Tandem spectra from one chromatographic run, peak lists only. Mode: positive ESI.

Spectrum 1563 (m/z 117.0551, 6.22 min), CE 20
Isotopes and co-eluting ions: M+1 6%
{69.034 = 100}

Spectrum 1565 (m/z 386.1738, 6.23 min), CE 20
{386.171 = 100}

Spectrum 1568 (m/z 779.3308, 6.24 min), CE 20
{475.172 = 100; 777.298 = 80; 299.139 = 64; 476.177 = 30; 479.168 = 26; 477.184 = 18; 303.133 = 15; 496.340 = 14; 300.144 = 14; 480.169 = 10; 461.156 = 10; 759.283 = 10; 529.208 = 9; 547.217 = 7; 761.315 = 6; 491.165 = 6; 301.117 = 6}

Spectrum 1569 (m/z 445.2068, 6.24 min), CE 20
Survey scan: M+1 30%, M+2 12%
{299.139 = 100; 300.142 = 18; 147.077 = 15; 287.137 = 7; 227.119 = 3; 130.050 = 3}

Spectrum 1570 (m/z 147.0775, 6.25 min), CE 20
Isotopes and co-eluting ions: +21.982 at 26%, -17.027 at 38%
{90.055 = 100; 86.061 = 80}

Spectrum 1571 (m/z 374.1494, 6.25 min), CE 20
{374.152 = 100; 356.140 = 46; 372.155 = 44; 357.144 = 9; 183.065 = 7; 328.165 = 6}

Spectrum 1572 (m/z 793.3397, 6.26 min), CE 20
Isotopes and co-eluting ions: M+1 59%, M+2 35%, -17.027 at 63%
{793.344 = 100; 496.340 = 80; 475.170 = 33; 529.212 = 30; 589.247 = 26; 571.244 = 26; 547.221 = 25; 299.139 = 24; 497.341 = 20; 775.333 = 18}

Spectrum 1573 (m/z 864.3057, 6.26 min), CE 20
{299.138 = 100; 578.179 = 84; 864.307 = 56; 579.184 = 30}

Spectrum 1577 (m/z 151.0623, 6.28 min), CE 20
{117.056 = 100; 69.033 = 85; 71.049 = 24; 151.063 = 23; 99.044 = 16; 112.051 = 15; 118.059 = 10; 110.036 = 9; 90.055 = 7}

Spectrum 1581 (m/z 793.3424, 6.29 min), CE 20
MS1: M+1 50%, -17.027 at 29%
{793.340 = 100; 496.340 = 56; 589.250 = 34; 571.239 = 25; 529.209 = 24; 547.219 = 21; 299.139 = 19; 775.331 = 16; 475.168 = 14; 497.342 = 13; 590.252 = 12; 494.330 = 11}

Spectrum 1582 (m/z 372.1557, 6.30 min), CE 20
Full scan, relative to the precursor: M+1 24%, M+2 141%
{372.156 = 100; 356.140 = 37; 328.165 = 10; 357.144 = 6}

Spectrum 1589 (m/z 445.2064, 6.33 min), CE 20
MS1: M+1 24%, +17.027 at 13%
{299.139 = 100; 300.142 = 17; 147.077 = 11; 301.117 = 4; 287.137 = 3; 130.050 = 3; 281.128 = 2; 414.301 = 2}

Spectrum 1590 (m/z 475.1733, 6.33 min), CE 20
{475.171 = 100; 299.138 = 16; 457.164 = 14; 255.112 = 12; 241.132 = 9; 283.107 = 8; 459.145 = 8; 337.273 = 7; 301.119 = 7; 458.163 = 6}

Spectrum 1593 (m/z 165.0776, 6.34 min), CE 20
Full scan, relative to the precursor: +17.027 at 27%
{120.079 = 100}

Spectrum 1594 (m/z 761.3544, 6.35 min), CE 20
{475.172 = 100; 759.289 = 33; 299.138 = 25; 476.177 = 25; 477.186 = 24; 184.074 = 13; 758.571 = 12; 759.572 = 8; 478.191 = 6; 300.142 = 4; 457.166 = 3}

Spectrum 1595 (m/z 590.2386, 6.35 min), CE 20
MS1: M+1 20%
{475.172 = 100; 476.175 = 27; 477.187 = 8; 457.161 = 4; 299.138 = 3}

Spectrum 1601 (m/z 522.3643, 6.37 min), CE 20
{184.074 = 100; 520.342 = 88; 104.107 = 82; 522.357 = 69; 185.078 = 6; 86.097 = 5; 502.330 = 5; 105.111 = 4; 504.344 = 3; 125.000 = 2}

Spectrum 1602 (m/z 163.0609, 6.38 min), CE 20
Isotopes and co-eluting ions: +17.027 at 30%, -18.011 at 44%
{162.077 = 100}

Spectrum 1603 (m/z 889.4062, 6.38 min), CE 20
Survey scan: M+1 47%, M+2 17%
{603.267 = 100; 889.399 = 79; 591.268 = 51; 604.271 = 31; 592.270 = 17; 299.140 = 14; 605.275 = 9; 573.257 = 8; 475.171 = 7; 887.378 = 5; 593.279 = 4; 300.143 = 4}

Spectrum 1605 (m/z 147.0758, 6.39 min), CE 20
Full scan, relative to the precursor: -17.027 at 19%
{86.060 = 100; 87.020 = 73}

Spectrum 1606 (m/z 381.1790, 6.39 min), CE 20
{379.148 = 100; 207.114 = 91; 264.268 = 67}

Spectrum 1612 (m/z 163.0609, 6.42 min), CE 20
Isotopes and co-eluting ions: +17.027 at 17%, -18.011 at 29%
{100.075 = 100}

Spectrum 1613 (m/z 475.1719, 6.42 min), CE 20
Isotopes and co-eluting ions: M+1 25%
{475.171 = 100; 299.138 = 17; 457.159 = 12; 341.212 = 12; 459.143 = 9; 241.133 = 8; 301.119 = 7; 255.113 = 7; 283.106 = 7; 300.141 = 5; 458.165 = 4}

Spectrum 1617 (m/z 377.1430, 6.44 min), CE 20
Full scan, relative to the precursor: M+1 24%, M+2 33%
{377.145 = 100; 243.087 = 38; 375.157 = 29; 357.144 = 11}

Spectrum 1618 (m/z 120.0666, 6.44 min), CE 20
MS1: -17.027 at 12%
{120.066 = 100}

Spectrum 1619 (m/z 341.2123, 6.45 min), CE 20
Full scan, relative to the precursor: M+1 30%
{341.212 = 100}

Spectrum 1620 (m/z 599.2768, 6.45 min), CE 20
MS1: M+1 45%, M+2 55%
{599.268 = 100; 281.130 = 31; 299.140 = 28; 371.159 = 20; 301.119 = 17; 464.286 = 15; 313.158 = 15}

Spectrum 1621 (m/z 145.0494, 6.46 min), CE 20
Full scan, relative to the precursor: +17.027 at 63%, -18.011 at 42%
{98.060 = 100; 70.065 = 73; 86.059 = 36; 69.033 = 28}

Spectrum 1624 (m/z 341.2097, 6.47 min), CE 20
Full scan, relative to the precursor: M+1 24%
{341.210 = 100}

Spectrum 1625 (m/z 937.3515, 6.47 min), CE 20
{475.172 = 100; 476.176 = 24; 935.321 = 19; 477.177 = 5; 919.326 = 4; 457.162 = 3}

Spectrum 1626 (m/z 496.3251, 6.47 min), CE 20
{184.074 = 100; 104.107 = 86; 494.325 = 18; 478.332 = 8; 105.111 = 6; 185.077 = 5; 86.096 = 4; 313.274 = 3; 477.151 = 3; 459.139 = 3; 494.196 = 2; 284.090 = 2; 258.110 = 2}

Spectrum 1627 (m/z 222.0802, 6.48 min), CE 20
{86.060 = 100}

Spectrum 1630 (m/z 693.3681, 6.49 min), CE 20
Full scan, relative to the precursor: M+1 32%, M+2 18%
{464.284 = 100; 482.297 = 36; 465.287 = 32; 693.366 = 24; 462.270 = 21; 480.282 = 18; 500.308 = 17}

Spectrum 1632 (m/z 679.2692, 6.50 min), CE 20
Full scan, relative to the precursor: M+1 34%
{475.173 = 100; 663.456 = 39; 476.174 = 27; 679.263 = 26; 664.459 = 18}

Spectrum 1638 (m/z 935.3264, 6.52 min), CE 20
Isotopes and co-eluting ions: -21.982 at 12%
{475.173 = 100; 935.322 = 27; 476.176 = 23; 477.178 = 5; 919.324 = 4; 463.174 = 2; 457.163 = 2}

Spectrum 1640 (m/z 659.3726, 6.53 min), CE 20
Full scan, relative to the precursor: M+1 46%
{477.152 = 100; 448.308 = 55; 430.300 = 36; 459.135 = 32; 642.350 = 28; 478.153 = 26; 659.377 = 24; 475.171 = 19; 460.147 = 18; 476.175 = 18}

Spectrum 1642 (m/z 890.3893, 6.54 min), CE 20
{603.267 = 100; 591.268 = 54; 890.399 = 47; 604.270 = 37; 592.269 = 20; 888.382 = 8; 299.138 = 8; 605.276 = 8; 887.383 = 7; 573.254 = 7; 475.172 = 6; 593.274 = 5}

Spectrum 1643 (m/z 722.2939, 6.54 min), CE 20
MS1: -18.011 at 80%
{299.140 = 100; 722.294 = 50; 418.143 = 47}

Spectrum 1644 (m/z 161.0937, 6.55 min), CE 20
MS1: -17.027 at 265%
{72.081 = 100}

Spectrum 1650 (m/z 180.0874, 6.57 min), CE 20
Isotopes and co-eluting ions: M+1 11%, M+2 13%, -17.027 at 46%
{180.088 = 100}

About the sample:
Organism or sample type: Homo sapiens
Mass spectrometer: Bruker Impact II QqTOF
Clinical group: decompensated NAFLD-related cirrhosis
Method: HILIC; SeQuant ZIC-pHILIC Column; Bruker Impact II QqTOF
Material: serum
This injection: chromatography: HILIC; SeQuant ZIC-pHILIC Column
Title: Cirrhosis-related metabolomics study
